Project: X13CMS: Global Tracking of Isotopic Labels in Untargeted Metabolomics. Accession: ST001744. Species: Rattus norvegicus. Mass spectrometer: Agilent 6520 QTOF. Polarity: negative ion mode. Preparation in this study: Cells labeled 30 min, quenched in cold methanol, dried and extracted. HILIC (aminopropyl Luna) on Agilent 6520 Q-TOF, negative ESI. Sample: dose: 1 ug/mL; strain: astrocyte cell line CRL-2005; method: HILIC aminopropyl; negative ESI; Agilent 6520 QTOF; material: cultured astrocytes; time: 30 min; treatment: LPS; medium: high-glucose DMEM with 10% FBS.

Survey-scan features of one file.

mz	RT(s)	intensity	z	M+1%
271.084	1883	3.2e3	-	-
158.997	1884	2.4e3	-	-
374.987	1890	2.5e3	-	-
218.004	1896	5.8e3	-	-
256.992	1897	4.8e3	-	-
254.957	1897	3.2e3	-	-
159.004	1897	3.1e3	-	-
238.989	1897	2.9e3	-	-
252.968	1900	5.3e3	-	-
203.019	1901	4.3e3	-	-
282.062	1902	1.0e4	-	-
236.990	1911	8.1e3	1	27
221.056	1911	3.3e3	-	-
159.004	1911	2.9e3	-	-
202.026	1912	5.2e3	-	-
223.021	1916	3.7e3	-	-
247.039	1916	3.5e3	-	-
257.236	1917	2.3e3	-	-
258.983	1925	2.2e3	-	-
159.006	1927	3.4e3	-	-
256.992	1934	3.4e3	-	-
143.024	1949	3.0e3	-	-
176.044	1949	2.9e3	-	-
267.071	1950	3.3e3	-	-
232.974	1955	2.2e3	-	-
274.058	1956	3.4e3	-	-
173.956	1956	2.9e3	-	-
132.981	1961	2.3e3	-	-
256.990	1963	2.5e3	-	-
333.056	1964	7.1e3	-	-
232.974	1971	2.3e3	-	-
95.980	1975	5.8e3	-	-
232.924	1976	3.2e3	-	-
122.967	1976	2.2e3	-	-
252.966	1977	2.2e3	-	-
100.985	1978	4.8e3	-	-
194.937	1979	2.4e3	-	-
134.971	1980	5.9e3	-	-
116.961	1980	3.9e3	-	-
154.946	1980	3.6e3	-	-
56.996	1982	5.5e3	-	-
174.953	1983	3.4e3	-	-
98.971	1986	7.1e3	-	-
169.985	1986	2.6e3	-	-
230.000	1987	2.4e3	-	-
214.030	1989	3.8e3	-	-
303.023	1989	2.8e3	-	-
287.047	1991	8.7e3	-	-
323.043	1991	4.5e3	-	-
339.017	1991	3.0e3	-	-
317.039	1994	1.1e4	-	-
470.094	1994	3.2e3	-	-
115.002	1994	5.0e3	-	-
464.079	1995	2.7e3	-	-
353.031	1997	9.6e3	-	-
244.014	1997	6.2e3	-	-
486.068	1997	3.2e3	-	-
302.064	1998	5.2e3	-	-
500.080	1998	4.6e3	-	-
339.023	1998	2.4e3	-	-
293.097	1999	4.1e3	-	-
103.058	2000	4.2e3	-	-
478.094	2000	2.6e3	-	-
522.063	2000	2.4e3	-	-
484.109	2002	3.2e3	-	-
338.062	2006	2.5e3	-	-
169.029	2009	2.3e3	-	-
831.128	2014	6.2e3	1	40
184.000	2014	6.1e3	-	-
847.100	2015	2.3e3	-	-
795.131	2016	3.1e3	-	-
208.019	2016	2.7e3	-	-
540.048	2020	1.0e4	1	20
160.060	2021	1.1e4	-	-
562.029	2021	2.5e3	-	-
684.077	2023	3.3e3	-	-
174.988	2035	3.5e3	-	-
152.001	2038	2.8e3	-	-
176.044	2051	2.6e3	-	-
122.967	2054	3.0e3	-	-
232.923	2055	3.3e3	-	-
288.115	2059	2.5e3	-	-
114.983	2059	2.2e3	-	-
260.021	2060	3.2e3	-	-
274.057	2061	4.2e3	-	-
247.041	2062	2.3e3	-	-
167.029	2064	3.1e3	-	-
135.029	2064	2.5e3	-	-
122.982	2068	5.0e3	-	-
118.048	2068	2.9e3	-	-
169.044	2069	2.9e3	-	-
142.995	2069	2.4e3	-	-
329.108	2069	2.4e3	-	-
356.020	2070	2.4e3	-	-
365.121	2070	2.3e3	-	-
178.968	2071	4.2e3	-	-
133.028	2071	2.5e3	-	-
461.108	2072	9.0e3	1	20
60.994	2072	5.4e3	-	-
228.062	2072	3.6e3	-	-
